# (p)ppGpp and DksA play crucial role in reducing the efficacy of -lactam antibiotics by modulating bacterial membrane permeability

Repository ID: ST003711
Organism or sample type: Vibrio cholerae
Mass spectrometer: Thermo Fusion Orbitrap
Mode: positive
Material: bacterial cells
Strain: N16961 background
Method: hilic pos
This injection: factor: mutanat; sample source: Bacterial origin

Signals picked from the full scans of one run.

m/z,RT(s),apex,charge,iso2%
158.9220,396,6.1e4,-,-
430.7873,396,4.2e4,-,-
446.7615,396,3.2e4,-,-
302.2074,396,2.9e4,-,-
254.1613,396,1.4e4,-,-
296.8529,396,1.2e4,-,-
484.7174,396,1.1e4,-,-
206.0668,396,1.1e4,-,-
686.6792,396,6.9e3,-,-
173.1285,396,6.2e3,-,-
762.6746,396,6.0e3,-,-
143.1179,397,4.4e4,-,-
129.1023,397,2.1e4,-,-
468.7435,397,1.7e4,-,-
187.1572,397,1.5e4,-,-
224.1160,397,1.4e4,-,-
306.9382,397,1.2e4,-,-
528.2959,397,1.0e4,-,-
550.7465,397,1.0e4,-,-
280.0967,397,8.0e3,-,-
352.8136,397,7.7e3,-,-
276.2534,397,7.4e3,-,-
200.1758,397,6.1e3,-,-
332.8108,399,1.9e4,-,-
277.2652,399,1.5e4,-,-
127.1230,399,1.5e4,-,-
142.9481,399,1.3e4,-,-
198.8760,399,8.8e3,-,-
248.9328,399,8.2e3,-,-
424.7150,399,8.2e3,-,-
283.2245,399,7.6e3,-,-
542.6761,399,7.2e3,-,-
137.1325,399,7.0e3,-,-
204.2264,399,6.6e3,-,-
465.1434,399,6.4e3,-,-
159.1129,399,6.2e3,-,-
526.7023,399,5.8e3,-,-
568.7189,399,5.3e3,-,-
106.0864,401,6.7e4,-,-
130.7202,401,3.0e4,-,-
131.5177,401,2.7e4,-,-
371.3157,401,1.8e4,-,-
131.1333,401,1.8e4,-,-
131.1317,401,1.4e4,-,-
545.3225,401,1.3e4,-,-
384.7613,401,1.3e4,-,-
115.0883,401,1.3e4,-,-
276.1555,401,1.3e4,-,-
254.8365,401,1.2e4,-,-
161.1285,401,9.8e3,-,-
370.7849,401,9.5e3,-,-
367.2381,401,7.0e3,-,-
251.2047,401,6.9e3,-,-
306.3004,401,6.3e3,-,-
131.2094,401,6.3e3,-,-
255.2431,401,6.0e3,-,-
392.7670,401,5.9e3,-,-
256.2636,401,5.3e3,-,-
116.0165,401,5.1e3,-,-
188.1758,401,5.1e3,-,-
195.1218,401,5.0e3,-,-
527.1583,403,6.5e4,-,-
153.0999,403,6.4e4,-,-
487.1659,403,4.8e4,1,-
679.0654,403,4.4e4,-,-
325.1130,403,4.3e4,-,-
505.1762,403,3.0e4,-,-
663.0914,403,2.7e4,-,-
617.0652,403,1.8e4,-,-
203.0811,403,1.5e4,-,-
203.0856,403,1.4e4,-,-
287.2217,403,1.0e4,-,-
386.7589,403,9.9e3,-,-
390.7694,403,8.9e3,-,-
316.8369,403,8.6e3,-,-
175.1329,403,7.9e3,-,-
146.1652,403,6.8e3,-,-
617.1954,403,6.5e3,-,-
171.0719,403,6.3e3,-,-
187.1263,403,6.3e3,-,-
172.1526,403,5.1e3,-,-
493.2932,403,4.9e3,-,-
85.0762,403,4.7e3,-,-
370.7667,403,4.6e3,-,-
203.2230,404,4.6e4,-,-
131.0986,404,3.3e4,-,-
168.1496,404,2.5e4,-,-
131.0301,404,2.0e4,-,-
375.2239,404,1.1e4,-,-
308.7844,404,7.3e3,-,-
317.2184,404,6.8e3,-,-
99.0918,404,5.8e3,-,-
353.2225,404,5.7e3,-,-
218.8599,404,5.7e3,-,-
196.8779,406,5.3e4,-,-
118.0994,406,2.3e4,-,-
149.0234,406,1.8e4,-,-
628.3632,406,1.8e4,-,-
368.7875,406,1.7e4,-,-
406.7434,406,1.6e4,-,-
197.0008,406,1.4e4,-,-
408.7410,406,1.1e4,-,-
199.1692,406,9.6e3,-,-
328.7691,406,7.5e3,-,-
139.0843,406,6.7e3,-,-
178.0355,406,6.5e3,-,-
289.2374,406,6.1e3,-,-
324.7586,406,5.8e3,-,-
684.2029,406,5.8e3,-,-
355.0115,406,4.7e3,-,-
176.8753,408,4.6e4,-,-
270.8105,408,1.7e4,-,-
306.7872,408,9.9e3,-,-
482.6734,408,8.2e3,-,-
263.2491,408,7.7e3,-,-
292.7925,408,6.2e3,-,-
520.6294,408,4.7e3,-,-
480.6759,410,7.9e3,-,-
272.8080,410,7.7e3,-,-
322.7611,410,6.5e3,-,-
253.2023,410,5.7e3,-,-
142.0349,410,5.2e3,-,-
418.6758,410,5.2e3,-,-
611.1852,410,4.8e3,-,-
330.7664,410,4.7e3,-,-
466.6992,410,4.6e3,-,-
237.0904,411,6.1e4,-,-
233.1496,411,2.9e4,-,-
289.2738,411,2.0e4,-,-
402.2712,411,1.5e4,-,-
346.7404,411,1.0e4,-,-
275.0462,411,1.0e4,-,-
264.2534,411,1.0e4,-,-
391.2844,411,9.9e3,-,-
584.9330,411,8.1e3,-,-
211.1917,411,7.7e3,-,-
104.9924,411,7.6e3,-,-
611.9436,411,7.3e3,-,-
290.2690,411,6.6e3,-,-
292.2201,411,6.2e3,-,-
464.7019,411,5.8e3,-,-
310.2600,411,5.6e3,-,-
566.9228,411,5.3e3,-,-
139.0502,411,5.2e3,-,-
89.0598,411,5.2e3,-,-
121.0860,413,6.3e4,-,-
180.9040,413,1.5e4,-,-
445.1202,413,1.4e4,1,-
344.7431,413,1.0e4,-,-
274.2741,413,8.2e3,-,-
293.1748,413,7.7e3,-,-
215.1254,413,7.6e3,-,-
282.2793,413,5.8e3,-,-
189.0693,413,5.5e3,-,-
366.7250,413,5.1e3,-,-
174.0873,413,4.7e3,-,-
217.1547,415,6.1e4,-,-
128.0707,415,4.8e4,-,-
419.3157,415,4.8e4,1,-
163.1329,415,3.2e4,-,-
333.3000,415,2.9e4,1,-
229.0586,415,2.4e4,-,-
779.1177,415,1.9e4,-,-
649.2188,415,1.6e4,-,-
247.2268,415,1.4e4,-,-
234.8339,415,1.2e4,-,-
280.1625,415,1.0e4,-,-
231.2180,415,9.9e3,-,-
267.0144,415,9.7e3,-,-
132.1496,415,7.6e3,-,-
96.9219,415,7.1e3,-,-
86.0966,415,7.1e3,-,-
267.2179,415,6.9e3,-,-
86.0602,415,6.6e3,-,-
100.1122,415,6.1e3,-,-
311.2078,417,5.9e4,-,-
210.1700,417,1.7e4,-,-
304.2483,417,1.4e4,-,-
144.9275,417,1.1e4,-,-
141.1638,417,1.1e4,-,-
308.7665,417,1.1e4,-,-
71.0857,417,9.4e3,-,-
249.0635,417,8.1e3,-,-
320.2877,417,8.0e3,-,-
225.1962,417,7.9e3,-,-
282.2216,417,6.9e3,-,-
199.2057,417,5.9e3,-,-
537.1655,417,5.8e3,-,-
268.1041,417,5.1e3,-,-
174.1601,419,7.2e4,1,-
322.2952,419,3.0e4,-,-
286.7844,419,1.9e4,-,-
360.7170,419,1.5e4,-,-
288.7819,419,1.2e4,-,-
362.7144,419,1.1e4,-,-
384.6963,419,8.0e3,-,-
296.3061,419,7.2e3,-,-
205.0860,419,7.2e3,-,-
364.7331,419,6.3e3,-,-
544.6555,419,6.3e3,-,-
329.0051,419,5.5e3,-,-
427.3784,419,5.5e3,-,-
400.6705,419,5.2e3,-,-
324.7404,420,2.5e4,-,-
326.7378,420,1.6e4,-,-
210.1965,420,1.4e4,-,-
424.6969,420,1.3e4,-,-
242.7947,420,1.2e4,-,-
244.7920,420,8.1e3,-,-
337.3142,420,7.0e3,-,-
81.0530,420,7.0e3,-,-
276.8316,422,6.6e4,-,-
250.8078,422,5.6e4,-,-
316.7857,422,5.4e4,-,-
476.7442,422,5.3e4,-,-
306.7743,422,4.8e4,-,-
231.0993,422,4.7e4,-,-
414.7438,422,4.2e4,-,-
638.7008,422,3.8e4,-,-
350.7641,422,3.6e4,-,-
388.7200,422,3.5e4,-,-
612.6769,422,3.2e4,-,-
676.6567,422,3.1e4,-,-
450.7204,422,3.1e4,-,-
370.7539,422,2.7e4,-,-
550.6768,422,2.7e4,-,-
214.8499,422,2.5e4,-,-
478.7421,422,2.5e4,-,-
308.7720,422,2.5e4,-,-
289.1411,422,2.1e4,-,-
252.8056,422,2.0e4,-,-
404.7511,422,2.0e4,-,-
390.7178,422,1.9e4,-,-
278.8297,422,1.9e4,-,-
552.6745,422,1.9e4,-,-
352.7619,422,1.8e4,-,-
416.7417,422,1.8e4,-,-
168.8622,422,1.7e4,-,-
338.8319,422,1.6e4,-,-
317.1150,422,9.3e3,-,-
343.2246,422,7.1e3,-,-
412.7645,424,5.6e4,-,-
474.7649,424,5.2e4,-,-
266.8391,424,4.5e4,-,-
414.7624,424,3.0e4,-,-
350.7825,424,3.0e4,-,-
674.6773,424,2.7e4,-,-
114.8939,424,2.6e4,-,-
234.8399,424,2.5e4,-,-
636.7218,424,2.4e4,-,-
378.7860,424,2.2e4,-,-
476.7629,424,2.2e4,-,-
574.7214,424,1.9e4,-,-
536.7655,424,1.6e4,-,-
224.1159,424,1.5e4,-,-
448.7414,424,1.5e4,-,-
357.2402,424,1.4e4,-,-
450.7390,424,1.2e4,-,-
114.8928,426,6.4e4,-,-
428.7958,426,6.1e4,-,-
348.7847,426,6.0e4,-,-
180.8715,426,4.6e4,-,-
276.8504,426,4.3e4,-,-
271.1306,426,4.3e4,-,-
376.8067,426,3.8e4,-,-
446.7618,426,3.2e4,-,-
483.0759,426,2.4e4,-,-
360.8117,426,2.3e4,-,-
448.7594,426,2.0e4,-,-
610.6975,426,1.8e4,-,-
210.8727,426,1.6e4,-,-
810.6093,426,1.6e4,-,-
162.8995,427,6.9e4,-,-
832.9005,433,6.7e4,-,-
432.9217,433,6.1e4,-,-
615.9118,433,5.8e4,-,-
722.9420,433,5.6e4,-,-
681.9408,433,5.6e4,-,-
246.9331,433,5.0e4,-,-
574.9103,433,4.9e4,-,-
599.9380,433,4.6e4,-,-
215.1254,433,4.4e4,-,-
668.8936,433,4.3e4,-,-
602.9226,433,4.2e4,-,-
438.9164,433,4.0e4,-,-
624.9307,433,3.9e4,-,-
520.9196,433,3.6e4,-,-
533.9089,433,3.6e4,-,-
542.9273,433,3.5e4,-,-
712.9205,433,3.5e4,-,-
706.9334,433,3.1e4,-,-
460.9242,433,2.8e4,-,-
548.9146,433,2.5e4,-,-
697.9154,434,7.4e4,-,-
738.9169,434,7.2e4,-,-
510.4497,434,7.1e4,-,-
779.9182,434,7.0e4,-,-
748.9494,434,6.4e4,2,-
514.9248,434,6.0e4,-,-
625.9448,434,5.9e4,-,-
584.9435,434,5.7e4,-,-
842.9361,434,5.7e4,-,-
80.9480,434,5.5e4,-,-
728.9158,434,5.5e4,-,-
820.9202,434,5.4e4,-,-
656.9136,434,5.1e4,-,-
768.4392,434,5.1e4,-,-
646.9127,434,5.0e4,-,-
810.9185,434,4.9e4,-,-
410.9570,434,4.9e4,-,-
794.9236,434,4.8e4,-,-
543.9414,434,4.7e4,-,-
661.9320,434,4.6e4,-,-
492.9076,434,4.5e4,-,-
902.9229,434,4.5e4,-,-
750.8975,434,4.4e4,-,-
142.9481,434,4.0e4,-,-
809.4409,434,3.9e4,-,-
608.9498,434,3.7e4,-,-
614.4662,434,3.6e4,-,-
825.9386,434,3.2e4,-,-
510.9378,434,2.9e4,-,-
474.0006,434,2.7e4,-,-
532.4630,434,2.4e4,-,-
482.9429,434,2.2e4,-,-
82.9450,434,1.9e4,-,-
678.9300,436,7.6e4,-,-
592.4527,436,7.4e4,-,-
240.9672,436,7.3e4,-,-
596.9273,436,6.9e4,-,-
789.9513,436,6.5e4,-,-
666.9462,436,6.5e4,-,-
580.9731,436,6.1e4,-,-
737.4705,436,5.3e4,-,-
187.0263,436,4.6e4,-,-
492.9426,436,4.4e4,-,-
861.9220,436,4.2e4,-,-
778.4719,436,4.2e4,-,-
941.9768,436,4.1e4,-,-
105.0057,436,3.9e4,-,-
731.9564,436,3.9e4,-,-
743.9356,436,3.7e4,-,-
912.9557,436,3.7e4,-,-
630.9172,436,3.6e4,-,-
696.4684,436,3.5e4,-,-
850.4429,436,3.1e4,-,-
953.9576,436,2.9e4,-,-
410.9392,436,2.2e4,-,-
162.9510,436,1.8e4,-,-
707.9484,438,7.0e4,-,-
950.9637,438,6.8e4,-,-
934.9690,438,6.8e4,-,-
960.9654,438,6.4e4,-,-
830.9524,438,6.1e4,-,-
742.9674,438,5.5e4,-,-
920.4653,438,4.9e4,-,-
270.9775,438,4.3e4,-,-
819.4735,438,4.2e4,-,-
502.9712,438,3.8e4,-,-
492.9601,438,3.7e4,-,-
574.9629,438,3.7e4,-,-
598.9908,438,3.6e4,-,-
635.9775,438,2.5e4,-,-
520.9830,438,2.4e4,-,-
185.1148,438,2.2e4,-,-
273.1671,438,2.0e4,-,-
838.4618,440,7.5e4,-,-
725.4896,440,7.3e4,-,-
269.0543,440,6.1e4,-,-
931.9440,440,5.7e4,-,-
478.9792,440,5.6e4,-,-
269.0393,440,5.1e4,-,-
879.4636,440,4.7e4,-,-
268.9478,440,4.6e4,-,-
567.9491,440,4.4e4,-,-
568.9794,440,4.1e4,-,-
404.9731,440,4.0e4,-,-
444.9851,440,3.8e4,-,-
527.9783,440,3.3e4,-,-
105.0024,440,3.0e4,-,-
269.0455,440,3.0e4,-,-
766.9918,440,2.9e4,-,-
553.9744,440,2.7e4,-,-
758.9817,440,2.7e4,-,-
351.0622,440,2.3e4,-,-
859.9735,441,6.9e4,-,-
637.9712,441,6.7e4,-,-
719.9743,441,6.3e4,-,-
526.9467,441,4.7e4,-,-
871.9547,441,4.6e4,-,-
801.9770,441,4.2e4,-,-
268.9556,441,3.7e4,-,-
655.4669,441,3.5e4,-,-
351.0831,441,3.5e4,-,-
813.9575,441,3.0e4,-,-
717.9805,441,2.9e4,-,-
725.9906,441,2.9e4,-,-
322.9702,441,2.5e4,-,-
520.4822,443,6.6e4,-,-
569.4937,443,5.2e4,-,-
